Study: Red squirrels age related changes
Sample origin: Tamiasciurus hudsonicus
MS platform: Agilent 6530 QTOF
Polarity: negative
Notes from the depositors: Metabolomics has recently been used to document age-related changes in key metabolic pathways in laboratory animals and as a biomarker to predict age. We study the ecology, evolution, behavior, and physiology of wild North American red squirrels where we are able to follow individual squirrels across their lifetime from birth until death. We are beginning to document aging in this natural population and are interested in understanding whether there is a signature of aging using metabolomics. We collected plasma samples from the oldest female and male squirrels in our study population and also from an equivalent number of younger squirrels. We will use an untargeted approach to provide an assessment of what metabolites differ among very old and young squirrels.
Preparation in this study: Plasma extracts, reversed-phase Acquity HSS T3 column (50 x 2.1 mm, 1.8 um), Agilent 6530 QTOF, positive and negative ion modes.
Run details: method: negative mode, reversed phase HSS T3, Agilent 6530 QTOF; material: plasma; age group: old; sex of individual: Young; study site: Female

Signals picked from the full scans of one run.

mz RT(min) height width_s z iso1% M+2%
238.932 23.50 1.4e3 31 - - -
638.439 23.51 2.4e3 5 1 39 -
160.842 23.51 1.5e3 43 - - -
321.220 23.52 3.4e3 21 - - -
785.545 23.53 1.9e3 4 - - -
845.571 23.53 1.2e3 9 - - -
148.930 23.54 1.5e3 18 - - -
134.864 23.55 2.7e3 9 - - -
207.923 23.56 2.1e3 16 - - -
355.322 23.56 1.6e3 4 - - -
391.288 23.56 1.3e3 7 - - -
433.238 23.57 2.0e3 18 - - -
555.441 23.57 4.4e3 11 - - -
136.893 23.57 4.3e3 31 - - -
449.313 23.58 1.6e3 20 1 43 -
481.330 23.59 2.6e3 27 - - -
182.899 23.59 1.9e3 34 - - -
846.581 23.60 4.0e3 4 1 53 27
132.868 23.60 2.6e3 57 - - -
255.232 23.60 2.1e3 35 - - -
180.973 23.60 1.8e3 65 - - -
592.470 23.60 1.5e3 3 1 46 -
397.335 23.60 1.4e3 3 - - -
165.897 23.60 1.4e3 9 - - -
497.340 23.61 4.7e3 4 1 36 37
461.364 23.61 2.7e3 4 - - -
619.420 23.61 2.1e3 8 1 53 -
462.370 23.61 1.7e3 4 - - -
768.540 23.62 5.5e3 3 1 48 50
778.570 23.62 3.6e3 3 1 46 -
609.396 23.62 2.6e3 4 1 36 36
423.227 23.62 2.6e3 31 1 23 -
556.446 23.62 2.1e3 12 - - -
732.563 23.62 2.0e3 4 1 55 -
771.531 23.62 1.2e3 6 1 41 -
134.890 23.62 3.7e3 7 - - -
816.539 23.62 2.5e3 4 1 45 -
132.934 23.63 1.6e3 8 - - -
597.393 23.64 2.1e3 5 1 43 -
607.423 23.64 1.6e3 5 1 52 -
667.467 23.64 1.2e3 7 - - -
489.214 23.66 1.9e3 17 1 41 -
777.494 23.66 1.2e3 4 - - -
431.200 23.66 1.2e3 8 - - -
459.226 23.67 6.9e3 3 - - -
449.197 23.67 4.3e3 3 - - -
379.281 23.67 4.3e3 3 1 25 -
750.548 23.67 3.9e3 3 1 51 -
440.224 23.67 3.7e3 4 - - -
451.194 23.67 3.2e3 4 - - -
787.522 23.67 3.0e3 4 1 48 -
498.230 23.67 2.7e3 3 1 44 14
461.222 23.67 2.5e3 3 1 35 -
430.194 23.67 2.1e3 3 - - -
474.224 23.67 1.9e3 3 - - -
615.235 23.67 1.5e3 4 1 59 -
357.301 23.67 1.5e3 3 - - -
447.269 23.67 1.5e3 4 - - -
855.508 23.67 1.3e3 4 - - -
450.193 23.67 1.3e3 3 - - -
709.507 23.67 3.6e3 4 1 38 48
749.545 23.67 3.1e3 4 - - -
441.236 23.67 2.0e3 4 - - -
347.270 23.67 2.0e3 3 - - -
453.193 23.67 1.2e3 3 - - -
483.329 23.68 1.4e3 33 - - -
482.331 23.68 1.2e3 14 - - -
134.892 23.69 3.3e3 16 - - -
564.400 23.69 1.5e3 4 - - -
294.182 23.70 1.7e3 36 - - -
615.487 23.70 1.6e3 5 1 38 -
138.895 23.71 2.3e3 31 - - -
316.936 23.71 1.3e3 10 - - -
652.456 23.72 5.7e3 3 1 36 -
162.839 23.72 1.7e3 41 - - -
752.544 23.72 4.3e3 4 1 47 56
844.570 23.72 2.3e3 9 1 53 -
475.214 23.73 1.9e3 3 - - -
477.210 23.73 1.5e3 4 - - -
523.365 23.73 1.3e3 4 - - -
485.246 23.74 3.7e3 3 1 34 -
405.297 23.74 2.0e3 4 - - -
466.240 23.74 1.8e3 3 - - -
500.238 23.74 1.7e3 3 1 37 -
373.287 23.74 1.7e3 3 - - -
833.522 23.74 1.7e3 6 - - -
456.216 23.74 1.6e3 16 - - -
487.305 23.74 1.4e3 40 - - -
557.457 23.75 4.6e3 11 1 45 -
524.250 23.75 2.0e3 3 - - -
148.929 23.75 1.7e3 5 - - -
655.256 23.75 1.5e3 4 1 52 -
772.531 23.76 7.1e3 3 1 49 17
684.409 23.76 1.8e3 11 - - -
840.509 23.76 1.5e3 3 1 48 -
497.337 23.76 1.3e3 6 1 30 39
875.513 23.76 1.2e3 4 - - -
735.520 23.77 7.9e3 4 1 38 40
881.517 23.77 3.2e3 5 1 62 25
949.499 23.77 1.5e3 6 1 66 -
433.234 23.77 1.3e3 12 - - -
812.500 23.78 8.2e3 4 - - -
958.502 23.78 3.9e3 4 1 53 23
880.488 23.78 3.0e3 5 - - -
948.480 23.79 1.6e3 5 - - -
452.188 23.79 1.6e3 23 - - -
818.553 23.80 7.0e3 4 1 48 18
833.541 23.80 2.5e3 3 1 63 30
755.546 23.80 2.1e3 4 1 35 41
616.512 23.80 1.9e3 3 1 40 -
810.524 23.80 1.6e3 3 - - -
808.526 23.80 1.2e3 4 1 53 -
606.485 23.81 2.1e3 4 1 51 42
428.187 23.81 1.9e3 16 - - -
901.547 23.81 1.3e3 3 1 50 -
621.436 23.82 4.4e3 4 1 43 -
760.558 23.82 4.1e3 4 1 51 -
611.409 23.82 3.2e3 4 1 43 -
751.532 23.82 1.5e3 5 - - -
750.529 23.82 3.8e3 3 1 47 44
102.948 23.82 2.2e3 6 - - -
242.943 23.82 1.7e3 32 - - -
148.930 23.82 1.6e3 31 - - -
164.925 23.82 1.5e3 40 - - -
221.903 23.82 1.4e3 21 - - -
192.928 23.83 4.1e3 34 - - -
857.519 23.83 4.0e3 39 - - -
194.925 23.83 1.6e3 35 - - -
209.921 23.83 1.2e3 20 - - -
207.923 23.84 2.5e3 23 - - -
348.946 23.84 2.4e3 7 - - -
184.899 23.84 1.4e3 38 - - -
937.513 23.86 1.4e3 4 1 54 33
801.539 23.87 7.9e3 4 1 45 15
723.522 23.87 7.1e3 4 1 49 41
763.560 23.87 3.9e3 4 1 47 -
248.961 23.87 3.7e3 60 - - -
869.527 23.87 3.5e3 4 1 48 19
791.510 23.87 2.8e3 4 1 45 36
859.510 23.87 1.8e3 4 1 49 -
866.517 23.87 3.1e3 7 1 49 -
788.502 23.87 2.4e3 6 1 48 43
863.534 23.87 2.2e3 3 - - -
934.502 23.87 1.3e3 8 1 50 -
872.545 23.88 5.8e3 4 1 62 26
363.327 23.88 2.5e3 3 - - -
940.531 23.88 1.6e3 4 1 75 34
675.411 23.88 1.3e3 5 - - -
283.265 23.88 1.2e3 14 - - -
439.335 23.89 3.2e3 3 1 26 40
449.364 23.90 4.7e3 3 1 35 -
403.358 23.90 3.1e3 3 1 32 -
606.485 23.90 2.8e3 4 - - -
608.474 23.90 1.8e3 2 - - -
119.908 23.91 4.1e3 14 - - -
576.474 23.91 2.6e3 4 1 40 37
616.516 23.91 2.3e3 3 1 39 -
121.905 23.91 1.5e3 12 - - -
153.869 23.91 1.4e3 13 - - -
132.936 23.91 1.3e3 6 - - -
163.899 23.92 5.4e3 17 - - -
325.306 23.92 2.6e3 6 1 23 -
134.864 23.92 2.6e3 17 - - -
586.503 23.92 1.8e3 4 1 48 -
352.917 23.92 1.8e3 11 - - -
205.840 23.92 1.8e3 4 - - -
661.439 23.92 1.6e3 46 - - -
207.836 23.92 1.3e3 5 - - -
325.310 23.92 2.3e3 10 1 26 -
165.895 23.92 2.1e3 18 - - -
498.266 23.92 1.8e3 4 1 48 -
916.531 23.93 4.9e3 4 1 57 25
838.517 23.93 3.5e3 4 1 57 48
348.946 23.93 3.1e3 6 - - -
984.520 23.93 1.9e3 3 1 54 -
906.505 23.93 1.4e3 3 1 59 -
362.946 23.94 5.2e3 18 1 39 13
842.521 23.94 2.0e3 3 1 61 -
376.926 23.94 1.8e3 14 1 40 -
574.463 23.94 1.6e3 3 1 37 -
171.948 23.94 1.2e3 12 - - -
734.538 23.95 2.1e3 3 1 49 -
584.489 23.95 2.0e3 3 1 41 -
854.519 23.95 1.6e3 4 1 54 -
159.947 23.95 1.5e3 46 - - -
129.936 23.96 6.1e3 15 - - -
554.478 23.96 2.2e3 3 1 39 -
173.925 23.97 7.7e3 20 - - -
760.498 23.97 2.5e3 5 1 45 -
834.527 23.97 1.5e3 9 - - -
765.518 23.97 1.4e3 5 - - -
954.505 23.99 2.8e3 7 1 45 20
115.956 23.99 1.3e3 19 - - -
740.521 23.99 1.2e3 6 1 49 -
910.495 24.00 1.8e3 9 1 61 -
759.564 24.00 1.3e3 6 - - -
960.520 24.02 7.2e3 8 1 47 22
882.504 24.02 4.7e3 8 1 58 47
203.972 24.02 2.9e3 24 1 19 -
173.958 24.02 5.9e3 31 - - -
